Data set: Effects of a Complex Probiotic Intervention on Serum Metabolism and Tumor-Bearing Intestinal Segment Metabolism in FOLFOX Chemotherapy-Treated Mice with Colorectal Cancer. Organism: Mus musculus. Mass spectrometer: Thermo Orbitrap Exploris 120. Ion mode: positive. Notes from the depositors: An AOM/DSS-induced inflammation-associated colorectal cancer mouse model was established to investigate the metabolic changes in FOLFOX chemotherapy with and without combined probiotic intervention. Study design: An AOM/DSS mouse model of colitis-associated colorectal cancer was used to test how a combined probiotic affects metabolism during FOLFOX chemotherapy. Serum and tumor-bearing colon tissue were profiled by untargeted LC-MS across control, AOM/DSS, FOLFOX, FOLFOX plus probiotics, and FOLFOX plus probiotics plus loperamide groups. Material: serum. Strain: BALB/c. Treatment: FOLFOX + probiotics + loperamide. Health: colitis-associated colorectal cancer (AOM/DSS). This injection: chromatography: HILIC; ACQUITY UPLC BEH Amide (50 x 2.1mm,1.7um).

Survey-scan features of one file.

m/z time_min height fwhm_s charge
139.112 1.11 2.0e5 9 -
289.092 1.11 1.4e5 6 -
508.340 1.11 1.2e5 7 -
253.142 1.11 1.2e5 9 -
832.637 1.11 1.1e5 8 -
390.227 1.11 1.1e5 11 -
827.609 1.11 1.0e5 6 -
187.082 1.11 9.8e4 3 -
411.196 1.11 9.0e4 4 -
847.606 1.11 8.5e4 3 -
111.055 1.12 2.7e6 13 -
243.097 1.12 8.6e5 6 1
308.085 1.12 3.6e5 3 -
127.098 1.12 2.8e5 17 -
340.991 1.12 1.9e5 3 -
414.285 1.12 1.8e5 4 -
165.066 1.12 1.8e5 9 -
337.142 1.12 1.8e5 6 -
239.139 1.12 1.7e5 7 -
554.324 1.12 1.6e5 8 -
85.028 1.12 1.6e5 57 -
482.324 1.12 1.6e5 33 -
186.066 1.12 1.5e5 26 -
344.147 1.12 1.4e5 3 -
496.340 1.12 1.4e5 23 -
131.082 1.12 1.3e5 23 -
204.086 1.12 1.2e5 11 -
126.066 1.12 1.1e5 18 -
530.324 1.12 1.1e5 6 -
179.107 1.12 1.0e5 6 -
339.134 1.12 9.9e4 13 -
743.575 1.12 9.8e4 11 -
615.487 1.12 8.6e4 19 -
351.134 1.12 8.6e4 3 -
300.202 1.12 8.2e4 10 -
828.702 1.12 7.6e4 4 -
226.107 1.12 7.1e4 5 -
154.061 1.13 2.5e6 5 1
286.103 1.13 2.1e6 5 1
335.222 1.13 1.8e6 9 1
317.211 1.13 9.1e5 9 1
129.066 1.13 7.8e5 29 -
498.325 1.13 5.0e5 7 1
112.896 1.13 4.7e5 7 -
267.059 1.13 4.6e5 3 -
363.217 1.13 3.6e5 5 -
96.922 1.13 2.9e5 7 -
351.216 1.13 2.1e5 28 -
299.200 1.13 2.1e5 9 -
837.678 1.13 1.9e5 9 -
80.948 1.13 1.6e5 10 -
150.076 1.13 1.5e5 16 -
114.893 1.13 1.4e5 5 -
113.046 1.13 1.3e5 27 -
231.088 1.13 1.1e5 14 -
185.071 1.13 1.1e5 5 -
301.216 1.13 1.1e5 3 -
212.093 1.13 8.6e4 10 -
521.341 1.13 8.2e4 11 -
480.309 1.13 8.1e4 11 -
112.050 1.14 4.1e5 5 -
333.206 1.14 2.6e5 7 -
454.293 1.14 1.6e5 7 -
484.436 1.14 1.4e5 11 -
515.289 1.14 1.3e5 28 -
315.195 1.14 1.1e5 3 -
361.274 1.14 1.0e5 8 -
245.077 1.15 1.4e6 5 1
210.133 1.15 1.0e6 6 -
257.113 1.15 8.7e5 5 1
79.230 1.15 8.5e5 2 -
79.008 1.15 7.5e5 2 -
79.452 1.15 6.7e5 2 -
366.081 1.15 2.5e5 11 -
356.982 1.15 2.4e5 15 -
368.078 1.15 2.3e5 9 -
343.263 1.15 2.3e5 12 -
156.984 1.15 2.2e5 8 -
291.999 1.15 1.9e5 15 -
628.499 1.15 1.6e5 52 -
326.217 1.15 1.6e5 4 -
262.103 1.15 1.6e5 3 -
506.324 1.15 1.5e5 23 -
305.976 1.15 1.3e5 10 -
313.078 1.15 1.2e5 5 -
241.086 1.15 1.1e5 7 -
739.101 1.16 5.2e5 11 -
358.979 1.16 4.9e5 11 -
743.095 1.16 4.8e5 11 -
360.976 1.16 4.3e5 13 -
745.093 1.16 2.7e5 12 -
91.966 1.16 2.1e5 11 -
169.061 1.16 2.1e5 30 -
288.005 1.16 1.8e5 8 -
438.379 1.16 1.4e5 41 -
246.243 1.16 1.4e5 5 -
747.090 1.16 1.1e5 8 -
731.999 1.17 1.2e6 15 -
741.099 1.17 5.6e5 13 -
718.021 1.17 5.1e5 21 -
